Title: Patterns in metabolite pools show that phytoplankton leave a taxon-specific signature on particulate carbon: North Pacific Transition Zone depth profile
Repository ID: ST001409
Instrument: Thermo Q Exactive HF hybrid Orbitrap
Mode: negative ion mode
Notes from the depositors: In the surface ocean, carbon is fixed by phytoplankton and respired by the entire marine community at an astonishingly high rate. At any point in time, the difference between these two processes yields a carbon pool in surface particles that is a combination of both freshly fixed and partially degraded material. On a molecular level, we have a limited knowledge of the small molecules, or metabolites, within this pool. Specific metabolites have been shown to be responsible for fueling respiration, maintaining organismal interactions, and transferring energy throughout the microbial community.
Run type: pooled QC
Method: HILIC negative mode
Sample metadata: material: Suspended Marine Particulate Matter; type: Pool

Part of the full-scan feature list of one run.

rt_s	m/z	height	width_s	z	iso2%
500	220.767	1.4e6	39	-	-
500	167.851	1.1e6	59	-	-
501	292.005	5.2e5	40	-	-
502	61.017	1.0e6	10	-	-
503	60.870	7.7e5	4	-	-
505	264.737	1.6e6	45	-	-
505	150.041	1.4e6	10	-	-
506	114.935	1.4e6	17	-	-
508	290.007	5.1e5	42	-	-
509	80.916	1.4e8	35	-	-
509	78.918	1.2e8	35	-	-
509	60.967	1.5e6	8	-	-
510	61.017	1.1e6	7	-	-
513	155.001	9.8e5	13	-	-
514	60.870	5.4e5	5	-	-
515	140.919	1.2e7	43	1	105
517	60.983	9.9e5	7	-	-
517	226.761	5.1e5	34	-	-
518	60.869	7.0e5	6	-	-
520	114.935	1.4e6	6	-	-
521	260.741	5.2e5	43	-	-
522	299.686	1.0e6	37	-	-
522	61.017	7.1e5	11	-	-
522	128.034	6.3e5	15	-	-
524	303.682	3.8e6	36	-	-
524	301.684	3.0e6	36	-	-
524	305.680	2.0e6	36	-	-
524	60.967	1.8e6	5	-	-
524	61.017	1.1e6	14	-	-
524	266.735	7.1e5	44	-	-
525	262.739	1.5e6	45	-	-
527	169.849	1.3e6	60	-	-
529	106.040	3.1e6	11	1	-
529	83.024	1.0e6	5	-	-
529	107.035	8.0e5	11	-	-
529	109.040	6.5e5	15	-	-
531	114.935	1.4e6	14	-	-
531	337.907	7.0e5	15	-	-
532	61.115	7.4e5	11	-	-
532	60.870	6.7e5	12	-	-
533	61.017	1.0e6	6	-	-
534	96.969	1.1e6	5	-	-
535	74.993	1.3e6	90	-	-
535	60.983	9.8e5	17	-	-
535	182.825	5.5e5	64	-	-
537	123.901	1.1e6	5	-	-
538	346.873	8.6e5	12	-	-
538	259.732	7.7e5	10	-	-
538	348.870	6.2e5	12	-	-
538	139.016	5.0e5	12	-	-
539	98.966	1.4e6	5	-	-
539	257.734	9.1e5	10	-	-
541	213.784	9.1e5	9	-	-
541	107.035	7.8e5	6	-	-
541	215.781	6.0e5	8	-	-
541	132.056	5.4e5	4	-	-
543	178.815	1.3e6	12	-	-
543	176.817	7.6e5	12	-	-
543	180.813	5.8e5	13	-	-
546	171.831	7.9e5	27	-	-
546	60.870	5.5e5	8	-	-
546	61.115	5.4e5	10	-	-
547	169.834	1.4e6	29	-	-
548	114.935	1.1e6	32	-	-
549	128.891	7.7e5	5	-	-
552	134.894	7.0e5	54	-	-
553	167.836	1.3e6	29	-	-
560	92.959	5.7e5	60	-	-
565	80.964	7.2e5	26	-	-
567	60.983	5.2e5	8	-	-
569	129.892	7.6e5	16	-	-
574	132.867	3.5e6	54	-	-
574	136.862	1.0e6	75	-	-
577	197.808	3.2e6	7	-	-
577	134.864	2.6e6	76	-	-
577	131.889	8.1e5	20	-	-
579	114.935	8.5e5	8	-	-
582	92.927	6.5e5	29	-	-
587	61.987	1.2e6	7	-	-
587	114.935	7.7e5	59	-	-
597	152.995	7.3e5	11	-	-
597	94.980	6.3e5	11	-	-
600	78.918	9.0e5	38	-	-
602	106.040	2.2e6	10	-	-
605	61.987	1.2e6	17	-	-
608	96.969	3.0e7	93	1	38
608	94.980	5.2e5	11	-	-
612	155.001	3.3e6	13	1	5
612	112.922	1.4e6	78	-	-
617	244.083	9.1e5	11	1	-
617	196.065	1.1e6	16	1	5
618	246.058	4.4e6	16	1	36
618	110.925	1.8e6	80	-	-
621	132.867	1.7e6	4	-	-
623	289.070	5.4e5	10	1	36
635	123.901	8.1e5	29	-	-
636	61.987	1.6e6	60	-	-
644	123.901	6.2e5	11	-	-
650	301.983	7.8e5	39	-	-
651	354.987	5.7e5	36	-	-
652	193.979	2.3e6	39	-	-
652	197.973	1.5e6	40	-	-
653	330.482	7.0e5	33	-	-
654	195.976	3.0e6	39	-	-
654	356.984	7.0e5	34	-	-
654	328.485	6.6e5	31	-	-
654	108.919	5.3e5	35	-	-
655	140.975	3.9e6	34	-	-
655	89.969	2.2e6	28	-	-
655	144.969	1.2e6	34	-	-
655	123.948	8.8e5	33	-	-
655	125.945	8.3e5	34	-	-
655	106.922	5.3e5	33	-	-
656	72.942	1.3e7	37	-	-
656	142.972	3.6e6	37	-	-
656	87.972	3.3e6	30	-	-
656	74.939	2.5e6	36	-	-
656	146.866	9.5e5	13	-	-
657	128.891	3.0e7	14	1	110
657	132.885	1.3e7	14	1	18
657	144.869	1.0e6	12	-	-
658	70.945	1.6e7	36	-	-
660	329.484	8.2e5	32	-	-
660	248.980	5.7e5	39	-	-
661	355.985	5.4e5	31	-	-
664	462.991	6.8e5	36	-	-
664	303.980	6.5e5	39	-	-
664	250.977	5.1e5	40	-	-
666	114.919	9.0e5	6	-	-
667	110.925	4.5e6	7	1	83
668	124.006	5.3e6	8	1	5
668	134.864	1.8e6	16	-	-
668	80.916	1.7e6	4	-	-
668	136.862	8.0e5	21	-	-
669	132.867	2.5e6	16	-	-
669	92.959	2.4e6	49	1	-
669	61.987	1.8e6	8	-	-
670	96.969	6.1e7	90	1	38
671	94.980	1.1e6	6	-	-
671	94.956	8.7e5	107	-	-
671	134.894	7.5e5	11	-	-
672	80.916	1.8e6	129	-	-
673	78.918	1.5e6	11	-	-
677	60.983	5.4e5	9	-	-
679	110.925	1.6e6	23	-	-
679	123.901	1.2e6	20	-	-
682	145.061	7.1e5	8	-	-
683	114.935	6.9e5	18	-	-
687	106.040	2.1e6	7	-	-
687	107.035	7.4e5	5	-	-
687	246.058	5.3e5	49	-	-
689	167.836	6.3e5	39	-	-
691	132.867	1.3e6	11	-	-
691	61.017	7.7e5	7	-	-
692	61.987	1.6e6	9	-	-
693	169.833	6.8e5	43	-	-
694	60.983	7.4e5	25	-	-
695	166.054	1.4e6	196	1	-
697	106.040	2.7e6	5	-	-
697	353.150	2.4e6	9	-	-
697	389.127	1.7e6	10	-	-
697	107.035	6.7e5	5	-	-
697	391.123	5.4e5	11	-	-
699	132.867	1.2e6	37	-	-
703	94.980	1.6e6	49	-	-
703	61.987	1.5e6	9	-	-
703	60.869	4.9e5	6	-	-
704	107.035	6.2e5	6	-	-
705	60.967	1.3e6	6	-	-
705	61.017	8.0e5	7	-	-
706	61.018	6.0e5	6	-	-
711	106.040	1.9e6	6	-	-
711	83.024	6.3e5	6	-	-
713	78.918	1.0e6	43	-	-
715	125.899	5.8e5	57	-	-
717	61.987	1.6e6	44	-	-
724	60.870	5.2e5	4	-	-
725	94.980	1.4e6	56	-	-
732	351.042	1.2e6	14	-	-
732	165.019	8.7e5	10	1	-
732	60.983	7.4e5	6	-	-
733	60.967	1.3e6	4	-	-
735	92.959	2.0e6	35	-	-
735	61.001	8.1e5	48	-	-
736	60.967	1.2e6	5	-	-
736	61.017	1.0e6	8	-	-
736	60.869	5.3e5	6	-	-
740	83.024	6.5e5	5	-	-
741	106.040	2.7e6	7	-	-
741	317.055	1.5e6	9	-	-
741	60.008	1.4e6	58	1	-
742	60.967	9.3e5	18	-	-
742	107.035	7.4e5	5	-	-
742	132.056	5.7e5	5	-	-
742	60.870	5.1e5	12	-	-
743	146.045	3.2e6	8	1	-
745	115.003	7.9e5	9	-	-
745	60.983	5.3e5	13	-	-
748	107.035	9.9e5	4	-	-
748	132.056	6.4e5	4	-	-
749	353.150	2.3e6	10	-	-
749	78.918	1.1e6	90	-	-
749	389.127	9.7e5	10	-	-
750	248.974	2.2e7	177	1	-
750	132.867	2.3e6	7	-	-
750	346.872	1.2e6	122	-	-
750	348.870	9.9e5	11	-	-
750	60.983	8.0e5	23	-	-
758	60.967	1.0e6	7	-	-
758	112.922	5.9e5	41	-	-
759	61.017	8.0e5	7	-	-
760	132.029	7.8e5	8	-	-
761	60.967	9.8e5	4	-	-
762	132.983	1.1e6	80	-	-
763	61.001	6.5e5	5	-	-
766	60.869	6.3e5	15	-	-
767	60.983	8.1e5	10	-	-
768	106.040	2.0e6	10	1	-
770	90.970	9.5e5	119	-	-
774	60.869	5.4e5	11	-	-
775	61.017	7.6e5	6	-	-
778	106.040	2.7e6	13	1	-
778	107.035	8.2e5	7	-	-
779	60.983	8.5e5	16	-	-
781	94.980	9.8e5	60	-	-
783	60.967	8.2e5	5	-	-
784	132.983	1.3e6	37	-	-
786	61.115	6.3e5	17	-	-
786	60.870	5.6e5	4	-	-
788	92.959	1.4e6	83	-	-
789	121.043	7.6e6	7	1	-
789	60.967	5.7e5	13	-	-
790	117.018	1.0e6	8	-	-
792	83.024	8.1e5	11	-	-
794	132.056	5.0e5	12	-	-
795	60.967	8.9e5	7	-	-
797	106.040	2.6e6	12	-	-
797	107.035	8.8e5	11	-	-
797	109.040	6.2e5	14	-	-
797	60.870	5.3e5	8	-	-
799	60.983	7.1e5	7	-	-
799	171.016	6.3e5	8	-	-
803	125.899	7.3e5	151	-	-
806	60.983	8.5e5	10	-	-
808	60.967	1.1e6	5	-	-
808	61.017	7.5e5	5	-	-
809	61.001	9.5e5	53	-	-
810	106.040	1.7e6	7	-	-
810	61.017	5.8e5	10	-	-
816	114.935	9.3e5	130	-	-
820	106.040	1.6e6	5	-	-
820	60.967	9.0e5	6	-	-
826	165.019	5.8e5	9	-	-
828	60.870	5.3e5	7	-	-
829	61.001	6.9e5	9	-	-
834	133.013	1.1e6	9	-	-
840	106.040	3.8e6	3	-	-
840	107.035	1.4e6	4	-	-
840	83.024	1.1e6	4	-	-
840	109.040	8.7e5	5	-	-
840	132.056	6.9e5	5	-	-
840	145.051	5.9e5	5	-	-
842	132.984	1.5e6	59	-	-
843	76.990	8.1e5	149	-	-
844	60.869	6.4e5	6	-	-
846	61.017	1.1e6	11	-	-
847	106.040	3.1e6	9	-	-
847	60.967	1.2e6	7	-	-
849	75.993	8.0e5	158	-	-
850	102.988	5.2e5	108	-	-
851	107.035	1.1e6	9	-	-
852	94.980	8.9e5	32	-	-
855	61.115	7.4e5	10	-	-
856	60.983	9.2e5	10	-	-
857	92.959	9.3e5	10	-	-
858	90.970	1.2e6	79	-	-
862	74.993	5.4e6	176	-	-
866	107.035	5.2e5	12	-	-
866	98.966	7.9e6	21	-	-
866	136.939	6.3e6	20	-	-
866	123.901	1.9e6	186	-	-
866	171.991	1.4e6	4	-	-
866	154.906	9.5e5	10	-	-
866	60.983	8.7e5	5	-	-
868	96.713	1.7e6	6	-	-
868	216.909	1.5e6	47	-	-
869	140.977	1.0e6	6	-	-
869	294.891	9.5e5	21	-	-
869	95.983	8.7e5	5	-	-
869	198.927	5.8e5	32	-	-
870	96.959	1.9e9	31	1	5
870	314.865	2.6e7	40	-	-
870	79.956	8.1e6	25	-	-
870	195.927	4.4e6	31	-	-
870	176.916	3.2e6	31	-	-
870	97.963	3.1e6	28	-	-
870	505.857	1.9e6	15	-	-
870	390.863	1.6e6	18	-	-
870	107.944	1.2e6	4	-	-
870	620.852	1.0e6	6	-	-
870	625.794	7.6e5	17	-	-
870	510.800	7.3e5	29	-	-
870	227.511	5.7e5	27	-	-
870	178.912	5.3e5	23	-	-
870	735.847	5.3e5	21	-	-
871	194.927	2.7e8	32	-	-
871	196.923	2.5e7	30	-	-
871	97.958	1.4e7	32	-	-
871	316.861	6.3e6	39	-	-
871	196.931	5.0e6	29	-	-
871	330.843	2.1e6	39	-	-
871	407.890	1.0e6	18	-	-
871	198.919	7.3e5	14	-	-
871	81.952	6.5e5	21	-	-
872	292.896	8.0e6	21	-	-
872	96.909	2.3e6	10	-	-
872	97.008	1.5e6	11	-	-
872	95.951	8.0e5	14	-	-
872	96.888	6.8e5	18	-	-
873	412.832	3.6e6	35	1	-
873	100.959	8.6e5	20	-	-
873	111.946	8.1e5	12	-	-
874	317.861	7.1e5	37	-	-
874	318.858	6.7e5	27	-	-
874	534.767	5.1e5	15	-	-
874	315.865	3.7e6	40	-	-
874	96.870	7.4e5	31	-	-
875	84.008	7.4e5	31	-	-
875	757.815	5.7e5	22	-	-
876	96.941	2.4e6	15	-	-
876	60.983	1.0e6	29	-	-
876	414.829	9.3e5	35	-	-
877	97.205	2.0e6	27	-	-
877	96.714	2.0e6	16	-	-
877	195.932	9.0e5	21	-	-
877	60.869	7.3e5	14	-	-
880	642.821	7.5e5	22	-	-
881	60.967	6.9e5	10	-	-
881	97.030	6.2e5	19	-	-
882	532.770	8.1e5	35	-	-
884	116.934	5.3e5	23	-	-
887	106.040	3.3e6	5	-	-
887	176.997	1.2e6	13	-	-
887	132.056	6.7e5	15	-	-
887	145.051	5.9e5	5	-	-
889	96.714	1.2e6	9	-	-
891	114.935	1.2e6	121	-	-
894	252.874	5.8e5	39	-	-
897	232.875	5.1e5	57	-	-
898	106.040	2.9e6	5	-	-
898	107.035	1.1e6	11	-	-
901	96.714	8.5e5	5	-	-
901	60.869	7.0e5	7	-	-
902	60.983	9.5e5	16	-	-
903	123.901	1.6e6	65	-	-
903	125.899	8.1e5	24	-	-
904	96.941	7.6e5	11	-	-
905	60.869	6.6e5	8	-	-
907	216.897	5.3e6	56	1	-
907	60.008	2.1e6	298	1	-
907	61.017	7.8e5	26	-	-
910	218.894	9.5e5	56	-	-
910	83.024	7.9e5	4	-	-
911	152.917	7.3e5	41	-	-
913	103.998	6.2e5	24	-	-
914	61.017	6.8e5	5	-	-
914	164.934	5.1e5	29	-	-
915	61.996	9.7e5	628	-	-
918	125.899	6.7e5	55	-	-
918	136.939	7.3e6	59	1	13
919	60.967	1.5e6	9	-	-
919	118.941	5.7e5	32	-	-
920	60.869	6.4e5	6	-	-
924	61.017	1.3e6	8	-	-
924	60.983	8.7e5	17	-	-
925	337.907	1.2e6	45	-	-
925	346.872	9.3e5	36	-	-
925	348.870	6.5e5	21	-	-
925	339.905	5.3e5	58	-	-
926	132.983	6.6e5	7	-	-
928	138.937	6.5e5	31	-	-
929	61.115	7.4e5	10	-	-
929	60.869	7.4e5	4	-	-
933	60.869	5.9e5	9	-	-
934	106.040	4.4e6	4	1	-
934	83.024	1.4e6	4	-	-
934	109.040	1.3e6	4	-	-
934	145.051	7.2e5	5	-	-
938	107.035	1.3e6	5	-	-
938	132.056	6.8e5	10	-	-
944	60.869	6.8e5	7	-	-
948	123.901	1.4e6	119	-	-
948	60.983	1.1e6	13	-	-
949	98.955	2.6e6	4	-	-
949	107.035	1.1e6	4	-	-
952	60.983	1.0e6	5	-	-
952	61.002	5.6e5	3	-	-
953	60.870	6.8e5	8	-	-
955	114.935	9.2e5	15	-	-
955	61.017	6.1e5	11	-	-
